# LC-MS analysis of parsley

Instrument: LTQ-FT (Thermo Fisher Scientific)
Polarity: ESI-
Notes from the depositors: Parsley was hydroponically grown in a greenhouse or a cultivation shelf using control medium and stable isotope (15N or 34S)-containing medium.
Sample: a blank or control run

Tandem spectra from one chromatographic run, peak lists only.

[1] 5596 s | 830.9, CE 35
> 255.2(50)
> 259.0(15)
> 281.1(22)
> 331.1(37)
> 369.7(15)
> 434.2(12)
> 480.4(15)
> 486.0(16)
> 499.4(33)
> 500.3(17)
> 531.3(13)
> 553.4(100)
> 575.1(16)
> 581.1(20)
> 739.4(13)
> 747.1(32)
> 758.9(18)
> 762.5(16)
> 763.2(24)
> 770.8(31)
> 784.5(22)
> 786.8(17)
> 787.9(16)
> 792.6(36)
> 794.3(63)
> 812.4(84)
> 817.0(14)
> 824.5(13)

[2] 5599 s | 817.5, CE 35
> 537.4(100)
> 538.4(8)
> 561.3(44)
> 561.9(5)
> 562.6(4)
> 737.0(2)
> 755.0(3)
> 756.1(2)
> 774.7(2)
> 799.0(3)
> 817.5(2)

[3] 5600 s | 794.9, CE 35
> 464.3(4)
> 731.0(46)
> 748.4(100)
> 776.7(3)
> 777.5(2)

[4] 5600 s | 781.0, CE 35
> 281.1(6)
> 331.0(14)
> 434.4(12)
> 450.1(8)
> 478.4(6)
> 495.0(6)
> 564.9(12)
> 608.7(6)
> 650.7(17)
> 652.1(7)
> 664.3(7)
> 690.5(6)
> 713.0(12)
> 715.2(12)
> 721.1(12)
> 722.2(12)
> 722.9(8)
> 734.5(21)
> 736.3(11)
> 737.5(6)
> 744.7(35)
> 745.4(7)
> 747.7(6)
> 748.4(13)
> 762.6(100)
> 763.5(8)
> 767.0(13)
> 771.4(14)

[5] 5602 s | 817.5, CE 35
> 537.4(100)
> 538.5(10)
> 560.7(5)
> 561.4(49)
> 562.3(5)
> 565.5(5)
> 579.4(3)
> 665.5(3)
> 749.5(4)
> 757.0(2)
> 771.2(11)
> 771.9(6)
> 772.8(4)
> 773.8(7)
> 794.3(9)
> 798.4(3)
> 799.5(6)
> 800.3(2)
> 802.3(4)

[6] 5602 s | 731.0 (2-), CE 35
> 269.1(23)
> 272.2(19)
> 281.1(31)
> 293.3(35)
> 325.2(40)
> 331.0(26)
> 355.8(12)
> 381.2(31)
> 430.9(15)
> 477.7(12)
> 479.5(12)
> 546.9(12)
> 575.5(12)
> 625.4(19)
> 641.2(25)
> 645.1(17)
> 671.3(16)
> 684.2(100)
> 685.1(24)
> 687.0(43)
> 709.9(17)
> 710.9(12)
> 711.7(26)
> 713.3(54)
> 714.8(18)
> 721.1(24)
> 728.8(11)
> 731.3(26)

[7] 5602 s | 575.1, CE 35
> 457.3(3)
> 501.1(14)
> 519.1(7)
> 531.1(100)
> 556.3(4)

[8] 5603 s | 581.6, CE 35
> 281.1(43)
> 319.1(8)
> 331.1(30)
> 339.6(12)
> 358.1(7)
> 381.0(21)
> 396.4(7)
> 431.0(12)
> 455.3(8)
> 462.6(16)
> 489.1(8)
> 491.2(7)
> 492.0(7)
> 507.3(17)
> 508.3(8)
> 519.3(42)
> 523.0(15)
> 534.7(21)
> 535.6(42)
> 536.3(10)
> 537.5(86)
> 538.6(14)
> 543.4(11)
> 545.4(22)
> 563.5(100)
> 564.5(27)
> 572.9(15)
> 581.6(9)

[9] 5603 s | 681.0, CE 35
> 314.1(15)
> 330.9(18)
> 351.4(40)
> 368.8(14)
> 381.0(30)
> 428.3(15)
> 431.1(19)
> 531.1(16)
> 554.5(18)
> 557.2(19)
> 574.6(14)
> 592.6(14)
> 607.6(13)
> 616.1(19)
> 621.1(15)
> 623.1(31)
> 624.4(35)
> 628.5(14)
> 635.1(48)
> 636.2(37)
> 637.4(45)
> 644.1(22)
> 646.6(21)
> 649.3(16)
> 658.1(33)
> 662.8(100)
> 665.3(13)
> 672.7(15)

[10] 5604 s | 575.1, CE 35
> 457.2(4)
> 478.3(2)
> 487.1(2)
> 501.2(16)
> 519.2(8)
> 520.3(2)
> 529.7(5)
> 531.2(100)
> 555.1(3)
> 556.3(3)
> 557.3(2)

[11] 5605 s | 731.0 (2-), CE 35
> 219.0(28)
> 255.3(15)
> 275.3(17)
> 281.0(19)
> 293.4(30)
> 325.4(100)
> 330.9(21)
> 336.9(16)
> 369.1(19)
> 405.5(16)
> 423.2(20)
> 442.4(25)
> 467.1(17)
> 469.5(23)
> 531.1(15)
> 580.9(15)
> 662.1(16)
> 671.0(30)
> 684.1(34)
> 687.7(16)
> 691.3(24)
> 692.0(15)
> 694.8(30)
> 710.9(33)
> 712.2(63)
> 713.1(22)
> 714.9(12)
> 715.7(37)

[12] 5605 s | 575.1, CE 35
> 457.3(3)
> 458.3(4)
> 478.2(2)
> 479.3(3)
> 501.1(12)
> 502.2(16)
> 513.1(3)
> 516.3(2)
> 519.3(7)
> 520.3(8)
> 529.4(3)
> 531.1(100)
> 532.1(85)
> 546.9(3)
> 557.3(10)
> 558.4(6)

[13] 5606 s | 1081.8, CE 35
> 331.1(4)
> 382.5(4)
> 539.5(2)
> 679.4(2)
> 736.8(6)
> 748.6(11)
> 749.9(44)
> 750.7(100)
> 751.6(90)
> 799.0(2)
> 948.5(2)
> 983.3(4)
> 1022.9(2)
> 1060.1(5)
> 1063.3(5)
> 1066.0(3)
> 1066.9(5)
> 1081.5(7)

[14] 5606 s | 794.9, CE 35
> 464.2(4)
> 731.0(39)
> 748.5(100)

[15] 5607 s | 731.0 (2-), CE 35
> 255.4(21)
> 275.3(31)
> 281.3(25)
> 293.2(92)
> 298.3(15)
> 325.4(100)
> 330.9(48)
> 369.1(41)
> 381.0(86)
> 390.1(13)
> 412.3(35)
> 419.0(20)
> 431.2(40)
> 463.4(16)
> 486.5(17)
> 530.2(36)
> 531.1(44)
> 548.8(17)
> 564.3(18)
> 599.2(25)
> 634.1(18)
> 657.1(17)
> 675.3(24)
> 687.3(25)
> 691.3(15)
> 712.6(26)
> 713.6(45)
> 731.0(42)

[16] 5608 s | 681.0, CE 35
> 251.2(19)
> 275.0(14)
> 277.5(18)
> 279.4(32)
> 281.1(23)
> 291.5(17)
> 331.0(47)
> 369.1(18)
> 419.2(21)
> 446.6(18)
> 447.4(30)
> 465.8(20)
> 481.1(16)
> 590.5(32)
> 600.3(14)
> 618.4(15)
> 620.8(25)
> 621.7(16)
> 622.6(17)
> 623.4(16)
> 635.5(25)
> 636.3(32)
> 637.9(27)
> 642.5(21)
> 660.7(23)
> 662.7(100)
> 663.5(56)
> 674.2(18)

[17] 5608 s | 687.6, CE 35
> 403.4(4)
> 433.1(5)
> 560.5(6)
> 581.0(2)
> 606.8(2)
> 608.3(4)
> 629.6(4)
> 630.6(3)
> 642.6(100)
> 652.4(2)
> 669.4(10)
> 670.2(6)
> 671.0(12)
> 672.1(6)

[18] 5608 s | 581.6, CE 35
> 280.9(20)
> 297.4(11)
> 313.3(14)
> 319.1(19)
> 331.1(11)
> 381.1(21)
> 387.6(11)
> 391.4(8)
> 412.5(8)
> 443.0(8)
> 445.2(10)
> 465.4(9)
> 469.4(16)
> 483.4(7)
> 489.5(7)
> 493.5(17)
> 496.2(12)
> 513.0(37)
> 519.4(27)
> 521.3(31)
> 523.4(8)
> 534.9(14)
> 537.4(59)
> 543.6(11)
> 545.5(17)
> 552.5(9)
> 563.4(100)
> 564.4(11)

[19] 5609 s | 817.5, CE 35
> 488.3(3)
> 494.5(3)
> 534.2(4)
> 537.3(96)
> 538.3(100)
> 539.3(28)
> 556.4(4)
> 561.3(42)
> 562.4(48)
> 563.4(9)
> 580.2(7)
> 617.8(11)
> 620.5(5)
> 703.4(5)
> 709.1(4)
> 712.1(5)
> 716.1(4)
> 723.0(3)
> 728.3(3)
> 756.1(11)
> 767.2(3)
> 771.8(4)
> 772.5(16)
> 780.4(4)
> 797.9(6)
> 799.1(4)
> 799.9(23)
> 800.6(10)

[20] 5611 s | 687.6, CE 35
> 260.0(4)
> 381.4(3)
> 537.1(4)
> 557.3(3)
> 560.2(3)
> 572.0(2)
> 581.1(5)
> 601.1(2)
> 641.3(2)
> 642.6(100)
> 645.3(3)
> 661.3(3)
> 668.2(5)
> 670.4(6)
> 671.3(2)

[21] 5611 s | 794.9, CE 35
> 537.3(4)
> 538.5(5)
> 731.0(100)
> 748.4(10)
> 751.1(4)
> 775.0(4)
> 776.6(2)
> 777.6(4)

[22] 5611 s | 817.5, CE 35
> 274.4(3)
> 284.2(7)
> 295.0(3)
> 432.3(3)
> 537.3(100)
> 538.3(71)
> 539.4(8)
> 550.2(4)
> 554.5(6)
> 561.4(52)
> 562.4(41)
> 563.7(5)
> 566.7(3)
> 583.3(3)
> 714.6(3)
> 720.5(7)
> 728.4(3)
> 735.3(3)
> 744.9(3)
> 750.4(5)
> 753.0(5)
> 758.6(3)
> 764.7(4)
> 774.0(6)
> 775.0(6)
> 782.4(5)
> 799.1(6)
> 800.2(9)

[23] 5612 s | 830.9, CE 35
> 241.1(24)
> 255.0(50)
> 296.9(57)
> 319.1(13)
> 331.0(45)
> 381.1(38)
> 391.5(36)
> 531.1(25)
> 537.7(14)
> 553.4(100)
> 575.3(19)
> 586.5(13)
> 681.2(15)
> 694.5(15)
> 697.6(13)
> 726.1(67)
> 731.4(16)
> 762.5(12)
> 763.6(11)
> 770.4(53)
> 776.7(43)
> 784.2(43)
> 786.6(61)
> 787.8(21)
> 800.2(48)
> 812.6(85)
> 813.3(72)
> 830.6(69)

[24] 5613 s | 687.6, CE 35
> 425.4(2)
> 433.6(3)
> 558.8(2)
> 607.9(2)
> 626.3(2)
> 627.3(2)
> 641.6(100)
> 643.1(2)
> 651.1(2)
> 669.4(4)

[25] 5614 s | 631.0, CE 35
> 281.0(11)
> 285.2(8)
> 302.1(9)
> 319.1(16)
> 331.2(25)
> 352.3(12)
> 365.2(16)
> 369.2(9)
> 381.3(47)
> 431.1(61)
> 435.2(12)
> 456.3(12)
> 470.9(8)
> 505.8(8)
> 515.7(15)
> 552.9(10)
> 556.3(19)
> 567.0(11)
> 571.2(28)
> 578.8(8)
> 584.2(34)
> 585.4(7)
> 587.1(10)
> 589.2(10)
> 591.4(9)
> 595.4(24)
> 600.8(11)
> 613.2(100)

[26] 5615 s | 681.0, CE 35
> 251.2(24)
> 330.9(47)
> 337.4(13)
> 421.4(16)
> 431.2(20)
> 448.3(17)
> 476.2(20)
> 481.2(15)
> 527.6(20)
> 535.2(13)
> 550.7(14)
> 564.8(13)
> 576.8(16)
> 582.7(14)
> 595.7(18)
> 608.4(27)
> 615.1(61)
> 620.9(14)
> 621.5(26)
> 623.4(18)
> 625.5(24)
> 634.6(63)
> 636.6(21)
> 637.3(12)
> 660.8(14)
> 662.5(100)
> 663.6(31)
> 680.6(48)

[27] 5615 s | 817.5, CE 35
> 280.9(5)
> 336.3(5)
> 424.3(6)
> 488.3(6)
> 494.3(3)
> 537.3(100)
> 538.3(89)
> 539.4(3)
> 555.5(3)
> 556.2(3)
> 561.4(32)
> 562.4(57)
> 563.3(10)
> 575.8(3)
> 580.3(4)
> 720.7(3)
> 739.5(8)
> 750.1(5)
> 758.1(9)
> 768.4(3)
> 772.1(4)
> 772.7(4)
> 774.7(5)
> 781.9(8)
> 782.6(2)
> 793.1(3)
> 799.2(8)
> 800.8(7)

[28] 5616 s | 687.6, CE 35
> 281.4(3)
> 479.3(2)
> 575.6(2)
> 581.7(3)
> 621.1(2)
> 641.7(100)
> 644.2(2)
> 668.6(4)
> 669.5(7)
> 687.6(4)

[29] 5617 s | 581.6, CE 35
> 168.9(6)
> 230.9(4)
> 267.2(6)
> 281.1(10)
> 319.1(9)
> 330.9(12)
> 339.2(4)
> 381.0(7)
> 396.3(3)
> 403.4(3)
> 423.3(3)
> 463.3(6)
> 465.3(14)
> 489.3(3)
> 493.6(3)
> 512.8(5)
> 517.4(7)
> 519.3(14)
> 521.5(8)
> 523.4(14)
> 533.0(5)
> 535.1(12)
> 537.4(22)
> 539.3(7)
> 545.3(11)
> 547.3(8)
> 563.5(100)
> 564.3(5)

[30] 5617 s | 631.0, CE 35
> 184.9(17)
> 269.3(23)
> 281.0(100)
> 324.3(25)
> 330.9(81)
> 360.2(23)
> 369.1(20)
> 381.2(92)
> 431.0(33)
> 445.3(26)
> 450.9(22)
> 507.2(54)
> 524.9(17)
> 541.1(22)
> 543.0(20)
> 548.9(49)
> 565.5(22)
> 568.5(44)
> 570.1(25)
> 584.6(18)
> 585.7(68)
> 587.7(38)
> 594.7(22)
> 598.6(18)
> 610.8(35)
> 612.2(66)
> 613.6(40)
> 615.5(22)
